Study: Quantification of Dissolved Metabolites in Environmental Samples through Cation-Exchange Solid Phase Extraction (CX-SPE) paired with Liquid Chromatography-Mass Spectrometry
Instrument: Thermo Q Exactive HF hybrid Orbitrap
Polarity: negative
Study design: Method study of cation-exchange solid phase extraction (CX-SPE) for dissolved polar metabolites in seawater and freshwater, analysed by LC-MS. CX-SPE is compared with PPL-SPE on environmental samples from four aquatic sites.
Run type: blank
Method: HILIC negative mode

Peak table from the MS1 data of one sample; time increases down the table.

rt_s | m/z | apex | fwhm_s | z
991 | 211.912 | 8.6e4 | 9 | -
992 | 61.017 | 1.9e5 | 6 | -
996 | 312.012 | 3.9e4 | 73 | -
997 | 74.993 | 2.2e5 | 65 | -
997 | 61.998 | 7.5e4 | 126 | -
997 | 252.100 | 3.5e4 | 25 | -
998 | 100.039 | 1.4e5 | 315 | -
998 | 258.922 | 5.1e4 | 41 | -
998 | 227.031 | 5.0e4 | 21 | -
998 | 136.941 | 3.6e4 | 8 | -
999 | 61.027 | 7.1e4 | 15 | -
999 | 117.020 | 6.2e4 | 17 | -
999 | 170.047 | 5.1e4 | 39 | -
999 | 61.010 | 3.7e4 | 10 | -
1000 | 240.089 | 4.1e4 | 31 | -
1001 | 119.043 | 3.9e4 | 31 | -
1002 | 61.017 | 2.4e5 | 27 | -
1002 | 61.027 | 6.7e4 | 14 | -
1003 | 136.942 | 4.3e4 | 7 | -
1004 | 75.993 | 3.7e4 | 70 | -
1005 | 157.011 | 6.8e4 | 9 | -
1006 | 127.014 | 3.4e4 | 23 | -
1007 | 143.071 | 4.4e4 | 185 | -
1007 | 96.044 | 3.9e4 | 36 | -
1008 | 136.942 | 4.7e4 | 4 | -
1009 | 138.987 | 3.5e4 | 49 | -
1011 | 136.942 | 5.7e4 | 5 | -
1011 | 158.016 | 4.7e4 | 40 | -
1012 | 61.001 | 1.3e5 | 11 | -
1012 | 224.094 | 4.1e4 | 19 | -
1012 | 230.068 | 3.5e4 | 24 | -
1013 | 220.084 | 3.8e4 | 21 | -
1013 | 135.038 | 3.6e4 | 12 | -
1014 | 168.041 | 4.7e4 | 38 | -
1014 | 169.834 | 3.8e4 | 11 | -
1014 | 178.073 | 3.4e4 | 43 | -
1015 | 61.027 | 7.1e4 | 7 | -
1015 | 157.011 | 6.5e4 | 35 | -
1015 | 119.035 | 3.8e4 | 9 | -
1016 | 131.043 | 4.4e4 | 8 | -
